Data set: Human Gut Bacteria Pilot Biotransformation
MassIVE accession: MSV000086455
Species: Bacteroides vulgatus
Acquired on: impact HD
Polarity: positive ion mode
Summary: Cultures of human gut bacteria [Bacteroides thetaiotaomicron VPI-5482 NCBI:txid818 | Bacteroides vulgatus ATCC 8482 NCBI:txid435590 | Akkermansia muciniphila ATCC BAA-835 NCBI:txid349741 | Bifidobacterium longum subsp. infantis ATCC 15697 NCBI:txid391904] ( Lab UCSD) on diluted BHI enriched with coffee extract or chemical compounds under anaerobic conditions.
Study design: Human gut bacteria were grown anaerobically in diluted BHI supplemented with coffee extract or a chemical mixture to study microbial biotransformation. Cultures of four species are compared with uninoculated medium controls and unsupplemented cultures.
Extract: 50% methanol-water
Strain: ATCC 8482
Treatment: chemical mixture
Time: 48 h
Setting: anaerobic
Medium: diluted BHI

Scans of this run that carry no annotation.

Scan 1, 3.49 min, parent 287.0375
110.024 14
130.023 5
136.980 4
143.046 5
152.982 12
156.044 7
203.008 4
215.001 4
241.023 6
287.037 100

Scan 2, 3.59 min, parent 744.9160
169.099 56
197.099 15
229.128 100
230.131 16
338.120 43
409.203 38
437.195 65
438.198 27
550.286 22
607.303 13

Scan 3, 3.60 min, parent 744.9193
70.008 19
169.100 49
197.098 21
229.130 100
338.121 45
339.122 16
409.200 47
437.197 59
438.201 20
624.877 18

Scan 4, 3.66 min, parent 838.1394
245.090 100
246.093 13
453.237 14
455.258 13
583.324 45
638.354 9
653.368 13
654.368 9
827.438 16
828.447 11

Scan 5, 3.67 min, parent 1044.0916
245.091 100
246.088 15
373.164 15
455.261 19
583.322 39
584.328 17
827.432 54
828.443 33
829.460 9
1032.614 12

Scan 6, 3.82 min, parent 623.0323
393.961 15
413.967 11
415.962 11
455.982 16
475.986 20
477.984 33
540.003 81
541.006 10
558.014 31
623.031 100

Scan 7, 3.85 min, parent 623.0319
393.960 17
413.969 12
415.967 11
455.980 15
475.988 18
477.985 32
540.003 78
541.007 10
558.014 30
623.033 100

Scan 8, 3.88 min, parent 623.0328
393.960 16
413.968 10
415.965 11
455.980 12
475.988 18
477.984 30
540.004 83
541.003 10
558.016 29
623.032 100

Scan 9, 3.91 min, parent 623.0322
393.961 17
413.968 10
415.963 12
455.980 15
475.987 19
477.984 32
540.003 80
541.005 12
558.015 32
623.032 100

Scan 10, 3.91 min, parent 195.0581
83.007 10
108.993 8
110.025 25
122.999 16
132.917 16
138.027 100
139.028 7
142.915 5
150.931 19
195.059 26

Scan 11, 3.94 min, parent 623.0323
331.939 9
393.960 16
413.968 10
415.963 12
455.981 15
475.989 18
477.984 34
540.003 89
558.015 29
623.032 100

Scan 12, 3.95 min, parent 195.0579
90.899 4
108.993 4
110.025 30
123.000 12
132.918 9
138.026 100
139.030 10
150.930 9
195.058 33

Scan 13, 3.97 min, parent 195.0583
70.901 5
83.007 7
98.928 5
110.024 21
123.000 13
132.918 16
138.026 100
139.030 11
150.933 15
195.058 31

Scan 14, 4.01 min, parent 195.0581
83.008 7
108.992 5
110.026 23
123.000 16
132.917 16
138.026 100
139.026 5
142.914 9
150.932 20
195.059 34

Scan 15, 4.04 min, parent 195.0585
108.992 6
110.026 19
122.999 9
132.917 14
138.026 100
139.027 3
142.914 3
150.932 16
195.058 22

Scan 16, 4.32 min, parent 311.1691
110.998 14
125.017 8
153.017 38
181.089 9
191.075 14
209.091 100
210.093 15
219.072 6
237.088 16
238.093 7

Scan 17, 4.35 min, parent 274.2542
88.023 5
98.926 6
102.045 6
106.039 13
116.941 8
134.959 3
176.964 3
230.226 4
256.242 12
274.254 100

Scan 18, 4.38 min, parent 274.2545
70.010 7
88.024 25
98.926 20
102.044 7
106.038 19
176.958 7
195.060 6
230.222 7
256.243 22
274.254 100

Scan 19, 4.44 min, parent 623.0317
393.960 15
413.967 10
415.964 8
455.982 14
475.988 17
477.983 30
540.003 73
541.007 9
558.015 29
623.032 100

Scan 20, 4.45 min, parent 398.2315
90.897 5
107.919 6
115.918 12
151.944 5
395.954 6
398.231 100

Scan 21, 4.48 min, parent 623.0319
331.940 11
393.961 17
413.968 13
415.964 11
455.980 16
475.989 18
477.984 32
540.004 76
558.015 29
623.032 100

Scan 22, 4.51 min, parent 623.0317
331.939 9
393.960 17
413.969 13
415.962 10
455.980 13
475.989 16
477.985 34
540.003 74
558.016 27
623.032 100

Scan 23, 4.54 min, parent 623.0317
393.960 14
413.967 16
415.963 14
455.980 17
475.987 18
477.984 33
540.003 86
541.006 11
558.012 31
623.032 100

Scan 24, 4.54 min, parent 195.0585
95.000 6
108.993 5
110.024 31
120.984 7
122.999 13
132.918 18
138.027 100
150.933 12
155.936 5
195.058 25

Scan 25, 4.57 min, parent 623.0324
393.960 18
413.970 14
415.964 13
455.980 18
475.987 21
477.984 29
540.003 80
541.007 10
558.014 32
623.033 100

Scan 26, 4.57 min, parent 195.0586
83.004 6
95.000 8
110.025 30
120.987 6
123.000 12
132.919 11
138.026 100
149.023 6
150.932 19
195.058 40

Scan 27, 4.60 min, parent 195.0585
83.007 9
98.924 5
110.024 13
120.983 8
123.000 18
132.917 13
138.025 100
139.029 5
150.933 9
195.058 29

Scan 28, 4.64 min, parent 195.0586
83.005 7
94.999 5
98.926 7
110.025 37
120.986 7
123.001 18
132.918 17
138.026 100
150.931 21
195.057 25

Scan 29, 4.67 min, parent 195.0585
83.008 5
90.899 4
110.027 17
111.010 4
122.999 14
132.917 16
138.026 100
139.029 4
150.930 9
195.058 32

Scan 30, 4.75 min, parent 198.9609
98.925 100
99.926 6
116.941 54
132.918 19
134.954 9
150.930 14
151.963 5
152.970 13
168.948 5
184.044 8
